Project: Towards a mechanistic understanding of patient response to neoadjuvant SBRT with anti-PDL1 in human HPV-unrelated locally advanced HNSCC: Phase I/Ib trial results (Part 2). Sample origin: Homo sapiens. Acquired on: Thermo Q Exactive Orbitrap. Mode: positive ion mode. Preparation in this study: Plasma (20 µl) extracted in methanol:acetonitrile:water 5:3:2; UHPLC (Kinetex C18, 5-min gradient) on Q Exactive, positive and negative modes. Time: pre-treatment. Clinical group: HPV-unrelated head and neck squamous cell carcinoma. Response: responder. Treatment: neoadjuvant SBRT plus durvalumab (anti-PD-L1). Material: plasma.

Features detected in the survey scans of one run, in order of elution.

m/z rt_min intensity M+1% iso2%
242.982 1.68 1.0e5 - -
255.232 1.68 6.2e4 - -
141.091 1.68 6.2e4 - -
98.096 1.68 2.6e4 - -
195.138 1.68 2.6e4 - -
125.060 1.68 2.6e4 - -
115.039 1.68 2.4e4 - -
126.055 1.68 2.2e4 - -
186.956 1.69 2.2e5 - -
125.071 1.69 1.0e5 - -
189.959 1.69 5.9e4 - -
127.075 1.69 5.5e4 - -
156.966 1.69 5.0e4 - -
137.964 1.69 3.2e4 - -
195.962 1.69 3.0e4 - -
118.527 1.69 2.2e4 - -
114.965 1.69 2.0e4 - -
100.513 1.69 1.9e5 - -
129.102 1.69 9.8e4 - -
227.982 1.69 8.9e4 - -
97.514 1.69 6.6e4 - -
109.101 1.69 4.1e4 - -
290.977 1.69 2.6e4 - -
151.096 1.70 1.5e5 - -
208.133 1.70 8.2e4 - -
222.112 1.70 3.5e4 - -
220.118 1.71 1.2e5 - -
166.097 1.71 4.4e4 - -
493.995 1.71 2.8e4 - -
375.139 1.71 3.7e5 - -
182.081 1.71 3.7e5 - -
709.935 1.71 1.9e5 - -
169.977 1.71 1.5e5 - -
100.967 1.71 1.4e5 - -
710.078 1.71 1.0e5 - -
140.962 1.71 6.6e4 - -
123.080 1.71 3.2e4 - -
137.096 1.71 3.0e4 - -
195.123 1.72 2.8e5 - -
148.953 1.72 2.5e5 - -
354.011 1.72 2.5e5 - -
249.053 1.72 2.0e5 - -
192.138 1.72 1.5e5 - -
180.159 1.72 1.2e5 - -
69.045 1.72 1.2e5 - -
828.090 1.72 9.8e4 - -
203.994 1.72 8.3e4 - -
827.922 1.72 7.5e4 153 -
100.957 1.72 6.8e4 - -
310.021 1.72 6.6e4 - -
389.988 1.72 5.8e4 - -
120.081 1.72 4.5e4 - -
391.985 1.72 4.1e4 - -
248.022 1.72 4.1e4 - -
191.978 1.72 3.9e5 - -
145.979 1.72 3.8e5 - -
128.951 1.72 3.4e5 - -
107.070 1.72 2.3e5 - -
126.091 1.72 2.2e5 - -
112.520 1.72 2.0e5 - -
98.961 1.72 1.8e5 - -
147.977 1.72 1.6e5 - -
219.043 1.72 1.5e5 - -
150.996 1.72 1.5e5 - -
99.959 1.72 1.5e5 - -
324.216 1.72 1.5e5 - -
356.009 1.72 1.4e5 - -
165.983 1.72 1.4e5 - -
110.522 1.72 1.2e5 - -
164.136 1.72 1.2e5 - -
254.009 1.72 1.0e5 - -
166.991 1.72 8.3e4 - -
301.140 1.72 7.4e4 - -
125.964 1.72 7.0e4 - -
139.075 1.72 6.8e4 - -
196.993 1.72 6.4e4 - -
69.994 1.72 5.0e4 - -
94.065 1.72 4.3e4 - -
102.535 1.72 3.8e4 - -
206.094 1.73 2.6e5 - -
239.148 1.73 2.6e5 - -
309.016 1.73 1.3e5 - -
137.987 1.73 3.3e5 - -
143.073 1.73 3.0e5 - -
550.098 1.73 2.5e5 - -
262.037 1.73 2.5e5 - -
195.113 1.73 2.0e5 - -
296.993 1.73 1.8e5 - -
297.991 1.73 1.8e5 - -
117.057 1.73 1.6e5 - -
125.972 1.73 1.2e5 - -
112.967 1.73 1.1e5 - -
136.112 1.73 1.0e5 - -
333.913 1.73 7.7e4 - -
201.976 1.73 5.9e4 - -
119.957 1.73 5.8e4 - -
127.967 1.73 5.7e4 - -
331.915 1.73 5.4e4 - -
156.981 1.73 5.0e4 - -
172.152 1.73 4.7e4 - -
133.101 1.73 4.4e4 - -
199.180 1.73 3.6e4 - -
155.990 1.73 3.4e4 - -
101.012 1.73 3.3e4 - -
344.228 1.74 3.3e5 - -
201.008 1.74 3.0e5 - -
349.007 1.74 2.6e5 - -
178.991 1.74 2.3e5 - -
197.128 1.74 2.3e5 - -
300.201 1.74 2.1e5 - -
158.117 1.74 1.9e5 - -
242.034 1.74 1.8e5 - -
110.060 1.74 1.5e5 - -
174.052 1.74 1.5e5 - -
89.060 1.74 1.4e5 - -
111.984 1.74 1.4e5 - -
151.063 1.74 1.1e5 - -
111.039 1.74 1.0e5 - -
153.068 1.74 9.7e4 - -
79.498 1.74 9.0e4 - -
334.911 1.74 8.6e4 - -
149.988 1.74 8.2e4 - -
120.025 1.74 8.0e4 - -
224.988 1.74 7.5e4 - -
70.492 1.74 7.0e4 - -
169.122 1.74 6.2e4 - -
324.883 1.74 5.0e4 - -
202.974 1.74 3.7e4 - -
188.978 1.74 1.3e5 - -
167.107 1.74 1.2e5 - -
397.072 1.74 1.1e5 - -
143.107 1.74 1.1e5 - -
168.998 1.74 8.0e4 - -
153.091 1.74 7.4e4 - -
119.014 1.74 5.2e4 - -
125.096 1.74 5.0e4 - -
200.996 1.74 4.8e4 - -
83.085 1.74 4.1e4 - -
432.280 1.75 1.9e5 - -
237.020 1.76 4.8e4 - -
737.730 1.76 3.3e5 - -
943.052 1.76 3.3e5 - -
942.953 1.76 3.1e5 - -
737.618 1.76 2.9e5 - -
943.253 1.76 2.7e5 - -
737.508 1.76 2.5e5 - -
664.058 1.76 2.5e5 - -
135.101 1.76 2.5e5 - -
829.947 1.76 2.2e5 - -
301.118 1.76 1.3e5 - -
176.143 1.76 1.2e5 - -
287.100 1.77 3.1e5 - -
130.050 1.77 2.2e5 - -
664.159 1.77 2.0e5 - -
85.078 1.77 1.8e5 - -
189.148 1.77 8.8e4 - -
171.138 1.78 2.4e5 - -
781.019 1.78 2.6e5 - -
959.328 1.78 2.3e5 - -
826.842 1.78 1.9e5 - -
851.843 1.78 1.6e5 - -
952.380 1.78 1.1e5 - -
966.385 1.79 3.2e5 - -
959.384 1.79 2.3e5 - -
185.165 1.79 1.7e5 - -
739.834 1.79 1.6e5 - -
132.035 1.79 1.4e5 - -
826.871 1.79 1.3e5 - -
959.271 1.79 2.7e5 - -
966.609 1.79 2.4e5 - -
952.324 1.79 2.4e5 - -
952.159 1.79 1.9e5 - -
952.267 1.79 1.8e5 - -
959.550 1.79 1.8e5 - -
966.664 1.79 1.6e5 - -
915.630 1.79 1.4e5 - -
213.141 1.79 1.2e5 - -
118.065 1.79 8.6e4 - -
199.988 1.79 8.2e4 - -
112.519 1.80 2.6e5 - -
959.437 1.80 2.2e5 - -
189.087 1.80 5.9e4 - -
257.167 1.81 1.8e5 - -
227.154 1.81 8.3e4 - -
183.020 1.81 2.8e5 - -
160.983 1.81 1.7e5 - -
182.022 1.81 1.6e5 - -
124.956 1.81 1.6e5 - -
211.144 1.81 1.5e5 - -
224.011 1.81 1.5e5 - -
93.037 1.81 1.2e5 - -
192.022 1.81 9.9e4 - -
237.020 1.81 9.5e4 - -
171.099 1.81 9.3e4 - -
125.529 1.81 8.9e4 - -
122.096 1.81 8.7e4 - -
185.154 1.81 7.3e4 - -
169.977 1.81 7.2e4 - -
102.055 1.81 7.2e4 - -
195.123 1.81 6.6e4 - -
125.972 1.81 6.5e4 - -
151.112 1.81 6.5e4 - -
79.498 1.81 6.2e4 - -
141.091 1.81 6.1e4 - -
85.087 1.81 5.0e4 - -
145.035 1.81 4.5e4 - -
102.034 1.82 3.9e5 - -
218.978 1.82 3.3e5 - -
344.206 1.82 3.2e5 - -
172.133 1.82 3.2e5 - -
124.087 1.82 2.8e5 - -
228.007 1.82 2.8e5 - -
89.507 1.82 2.6e5 - -
110.522 1.82 2.4e5 - -
91.504 1.82 2.4e5 - -
94.045 1.82 2.3e5 - -
181.988 1.82 2.2e5 - -
143.981 1.82 2.2e5 - -
138.995 1.82 1.6e5 - -
169.122 1.82 1.6e5 - -
300.216 1.82 1.6e5 - -
139.018 1.82 1.5e5 - -
219.976 1.82 1.5e5 - -
116.524 1.82 1.5e5 - -
88.076 1.82 1.3e5 - -
367.991 1.82 1.3e5 - -
188.978 1.82 1.1e5 - -
151.035 1.82 1.1e5 - -
112.517 1.82 1.1e5 - -
123.040 1.82 1.1e5 - -
334.294 1.82 1.0e5 - -
155.107 1.82 9.7e4 - -
383.982 1.82 9.4e4 - -
143.959 1.82 9.3e4 - -
122.547 1.82 8.9e4 - -
302.019 1.82 8.8e4 - -
141.989 1.82 8.4e4 - -
149.988 1.82 8.2e4 - -
209.201 1.82 7.8e4 - -
132.957 1.82 7.7e4 - -
168.998 1.82 7.6e4 - -
85.067 1.82 7.5e4 - -
272.032 1.82 7.3e4 - -
142.984 1.82 7.0e4 - -
69.993 1.82 6.3e4 - -
109.101 1.82 6.2e4 - -
73.065 1.82 6.2e4 - -
134.530 1.82 6.1e4 - -
70.492 1.82 5.9e4 - -
241.179 1.82 5.8e4 - -
164.067 1.82 5.7e4 - -
248.168 1.82 5.5e4 - -
169.086 1.82 5.4e4 - -
123.080 1.82 5.3e4 - -
133.530 1.82 1.7e5 - -
108.023 1.82 1.6e5 - -
69.045 1.82 1.5e5 - -
152.995 1.82 1.4e5 - -
113.071 1.82 1.2e5 - -
151.096 1.82 1.1e5 - -
177.102 1.82 9.9e4 - -
166.991 1.82 8.5e4 - -
129.055 1.82 8.0e4 - -
98.096 1.82 6.9e4 - -
142.987 1.82 6.8e4 - -
82.537 1.82 6.6e4 - -
112.967 1.82 6.4e4 - -
100.957 1.82 5.2e4 - -
312.216 1.83 3.0e5 18 -
560.306 1.83 1.1e5 - -
337.014 1.83 8.4e4 - -
99.959 1.83 7.8e4 - -
155.990 1.83 4.7e4 - -
718.279 1.83 2.0e5 - -
271.038 1.83 1.1e5 - -
271.165 1.83 1.1e5 - -
178.949 1.83 9.7e4 - -
464.191 1.83 7.5e4 - -
378.041 1.83 7.5e4 - -
342.015 1.83 7.0e4 - -
190.979 1.83 5.7e4 - -
190.050 1.83 5.5e4 - -
211.132 1.83 5.4e4 - -
363.035 1.83 5.1e4 - -
354.011 1.83 5.1e4 - -
213.983 1.84 2.3e5 - -
109.022 1.84 2.2e5 - -
130.522 1.84 1.7e5 - -
114.016 1.84 1.6e5 - -
267.042 1.84 1.6e5 - -
206.081 1.84 1.1e5 - -
182.012 1.84 1.1e5 - -
133.033 1.84 9.9e4 - -
139.075 1.84 6.0e4 - -
221.994 1.84 3.4e4 - -
153.993 1.84 3.4e5 - -
196.017 1.84 3.3e5 - -
269.042 1.84 3.3e5 - -
81.045 1.84 3.3e5 - -
546.354 1.84 2.0e5 - -
202.216 1.84 1.8e5 - -
338.232 1.84 1.7e5 - -
358.258 1.84 1.7e5 - -
200.070 1.84 1.6e5 - -
181.027 1.84 1.6e5 - -
380.255 1.84 1.5e5 - -
81.070 1.84 1.4e5 - -
135.117 1.84 1.3e5 - -
251.185 1.84 1.2e5 - -
262.237 1.84 1.1e5 - -
182.017 1.84 1.1e5 - -
167.106 1.84 9.4e4 - -
155.993 1.84 9.3e4 - -
227.175 1.84 8.8e4 - -
95.085 1.84 8.7e4 - -
125.071 1.84 8.2e4 - -
195.020 1.84 7.9e4 - -
119.089 1.84 7.9e4 - -
130.086 1.84 7.5e4 - -
207.174 1.84 7.3e4 - -
175.034 1.84 6.9e4 - -
354.041 1.84 6.0e4 - -
196.040 1.84 5.9e4 - -
217.180 1.84 5.8e4 - -
166.999 1.84 5.7e4 - -
616.176 1.84 4.9e4 - -
572.370 1.84 4.5e4 - -
219.174 1.85 1.3e5 - -
274.183 1.85 1.2e5 - -
200.018 1.85 1.1e5 - -
198.149 1.85 9.9e4 - -
185.007 1.85 8.6e4 - -
229.143 1.85 8.5e4 - -
187.096 1.85 6.0e4 - -
165.091 1.85 4.6e4 - -
132.035 1.86 2.9e5 - -
334.185 1.86 1.8e5 - -
540.243 1.86 7.9e4 - -
89.008 1.86 5.9e4 - -
116.107 1.86 5.8e4 - -
216.159 1.86 5.8e4 - -
166.086 1.86 7.2e4 - -
219.137 1.86 6.8e4 - -
90.055 1.86 5.6e4 - -
207.017 1.87 3.2e5 - -
74.096 1.87 2.3e5 - -
360.274 1.87 2.1e5 - -
199.169 1.87 1.9e5 - -
110.522 1.87 1.9e5 - -
479.188 1.87 1.0e5 - -
145.122 1.87 9.4e4 - -
85.078 1.87 7.5e4 - -
175.511 1.87 6.2e4 - -
152.047 1.87 5.1e4 - -
209.153 1.87 4.7e4 - -
186.148 1.87 4.5e4 - -
159.986 1.87 4.3e4 - -
92.037 1.87 3.2e4 - -
120.025 1.87 1.5e5 - -
384.274 1.87 1.2e5 - -
127.112 1.87 1.1e5 - -
85.067 1.87 9.6e4 - -
224.988 1.87 8.9e4 - -
194.154 1.87 8.2e4 - -
134.071 1.87 7.4e4 - -
368.020 1.87 7.4e4 - -
223.169 1.87 6.4e4 - -
128.107 1.87 5.8e4 - -
212.986 1.87 5.6e4 - -
244.190 1.87 4.6e4 - -
137.096 1.87 4.4e4 - -
213.141 1.87 4.2e4 - -
227.164 1.87 4.1e4 - -
200.012 1.88 2.3e5 - -
209.013 1.88 1.3e5 - -
86.096 1.88 5.7e4 - -
226.216 1.88 5.2e4 - -
482.359 1.88 4.1e4 - -
208.015 1.88 2.5e5 - -
482.323 1.88 2.1e5 35 -
176.070 1.88 1.3e5 - -
136.062 1.88 9.4e4 - -
354.931 1.88 8.9e4 - -
104.105 1.88 8.2e4 - -
327.992 1.88 7.7e4 - -
124.999 1.88 7.2e4 - -
706.334 1.88 7.2e4 - -
508.375 1.88 6.5e4 - -
108.067 1.88 6.2e4 - -
354.285 1.88 5.7e4 - -
207.159 1.88 5.3e4 - -
311.661 1.88 5.3e4 - -
118.527 1.88 5.3e4 - -
91.507 1.88 5.3e4 - -
281.165 1.88 5.0e4 - -
524.298 1.89 3.9e5 105 -
330.263 1.89 3.5e5 - -
184.073 1.89 3.4e5 - -
318.657 1.89 2.7e5 49 -
456.331 1.89 1.9e5 - -
